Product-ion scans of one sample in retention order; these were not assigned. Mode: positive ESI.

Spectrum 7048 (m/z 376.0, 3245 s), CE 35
- MAJOR: 308.0
- MODERATE: 309.0

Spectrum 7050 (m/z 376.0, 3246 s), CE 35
- MAJOR: 307.9
- MODERATE: 308.9

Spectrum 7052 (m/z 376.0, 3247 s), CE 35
- MAJOR: 307.9
- MODERATE: 308.9

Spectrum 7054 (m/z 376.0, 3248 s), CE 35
- MAJOR: 307.9
- MODERATE: 309.0

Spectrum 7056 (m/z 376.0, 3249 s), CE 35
- MAJOR: 307.9
- MODERATE: 309.0

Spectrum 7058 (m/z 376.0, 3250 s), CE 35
- MAJOR: 308.0
- MODERATE: 309.1

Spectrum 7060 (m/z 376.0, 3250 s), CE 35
- MAJOR: 307.9
- MODERATE: 309.0

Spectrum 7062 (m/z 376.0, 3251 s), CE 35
- MAJOR: 308.0
- MODERATE: 309.0

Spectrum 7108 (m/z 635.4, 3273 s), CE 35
- MAJOR: 315.2,371.2,343.3
- MODERATE: 287.2,316.3,372.2
- MINOR: 344.3,288.2

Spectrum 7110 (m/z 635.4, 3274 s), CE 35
- MAJOR: 315.2,371.3,343.2
- MODERATE: 287.1,316.3,372.3,344.2
- MINOR: 288.1

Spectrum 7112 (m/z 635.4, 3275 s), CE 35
- MAJOR: 315.2,371.2,343.2
- MODERATE: 287.2,316.2,372.3
- MINOR: 344.3,288.1

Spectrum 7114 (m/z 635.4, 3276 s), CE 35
- MAJOR: 315.2,371.3,343.2
- MODERATE: 287.2,316.2,372.3,344.1
- MINOR: 288.2,321.1,583.3

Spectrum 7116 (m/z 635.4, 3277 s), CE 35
- MAJOR: 315.2,371.2,343.2
- MODERATE: 287.2,372.3,316.3
- MINOR: 344.3,288.2

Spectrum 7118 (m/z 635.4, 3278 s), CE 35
- MAJOR: 315.2,371.2,343.3
- MODERATE: 287.2,316.3,372.3
- MINOR: 344.2

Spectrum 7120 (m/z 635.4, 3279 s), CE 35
- MAJOR: 315.2,371.2,343.2
- MODERATE: 287.2,316.3,372.3,344.2
- MINOR: 288.2,608.8

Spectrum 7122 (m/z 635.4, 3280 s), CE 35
- MAJOR: 315.2,371.1,343.1
- MODERATE: 316.3,287.2,372.3
- MINOR: 344.2,288.3

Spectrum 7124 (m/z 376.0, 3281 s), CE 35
- MAJOR: 308.0
- MODERATE: 309.1

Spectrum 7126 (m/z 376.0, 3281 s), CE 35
- MAJOR: 307.9
- MODERATE: 309.0

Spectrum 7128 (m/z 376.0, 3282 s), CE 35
- MAJOR: 308.0
- MODERATE: 309.1

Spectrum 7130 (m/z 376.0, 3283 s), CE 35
- MAJOR: 307.9
- MODERATE: 309.0

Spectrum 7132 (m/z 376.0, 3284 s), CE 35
- MAJOR: 308.0
- MODERATE: 309.0

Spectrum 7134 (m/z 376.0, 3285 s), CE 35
- MAJOR: 308.0
- MODERATE: 309.1

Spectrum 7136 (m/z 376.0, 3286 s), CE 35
- MAJOR: 308.0
- MODERATE: 309.1

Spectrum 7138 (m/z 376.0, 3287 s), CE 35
- MAJOR: 307.9
- MODERATE: 308.9

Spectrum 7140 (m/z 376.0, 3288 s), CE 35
- MAJOR: 307.9
- MODERATE: 309.0

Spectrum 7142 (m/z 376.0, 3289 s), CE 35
- MAJOR: 307.9
- MODERATE: 309.0

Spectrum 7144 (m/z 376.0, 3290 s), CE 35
- MAJOR: 308.0
- MODERATE: 309.1

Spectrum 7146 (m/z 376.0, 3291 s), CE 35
- MAJOR: 308.0
- MODERATE: 308.9

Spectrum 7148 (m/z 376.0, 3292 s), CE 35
- MAJOR: 307.9
- MODERATE: 308.9

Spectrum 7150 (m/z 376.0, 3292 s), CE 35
- MAJOR: 307.9
- MODERATE: 309.0

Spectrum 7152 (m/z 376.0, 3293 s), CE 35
- MAJOR: 308.0
- MODERATE: 309.1

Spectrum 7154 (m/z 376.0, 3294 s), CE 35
- MAJOR: 308.0
- MODERATE: 309.0

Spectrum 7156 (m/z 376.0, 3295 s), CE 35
- MAJOR: 308.0
- MODERATE: 309.1

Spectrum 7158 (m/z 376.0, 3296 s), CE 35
- MAJOR: 308.0
- MODERATE: 309.1

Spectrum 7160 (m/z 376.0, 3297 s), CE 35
- MAJOR: 308.0
- MODERATE: 309.0

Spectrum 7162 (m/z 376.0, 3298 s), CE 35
- MAJOR: 308.0
- MODERATE: 309.0

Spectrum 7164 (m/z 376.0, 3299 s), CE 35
- MAJOR: 307.9
- MODERATE: 308.9

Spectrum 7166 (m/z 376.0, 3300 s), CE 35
- MAJOR: 308.0
- MODERATE: 309.1

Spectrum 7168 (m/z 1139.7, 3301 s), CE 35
- MAJOR: 1081.6,1082.6,1121.6
- MODERATE: 1083.5,1122.6
- MINOR: 1123.6,1111.6,1011.7,1010.5,1054.4,1053.6

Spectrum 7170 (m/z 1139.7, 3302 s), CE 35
- MAJOR: 1081.6,1082.6,1121.6
- MODERATE: 1122.6
- MINOR: 1010.6,1053.5,1111.6,1011.6,1083.7

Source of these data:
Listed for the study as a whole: Arabidopsis thaliana, blank sample
Mass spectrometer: LTQ-FT (Thermo Fisher Scientific)
Run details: tissue: leaf; ecotype: Col-0; organism: Arabidopsis thaliana; genotype: wild-type
Dataset: Arabidopsis thaliana leaf metabolite analysis
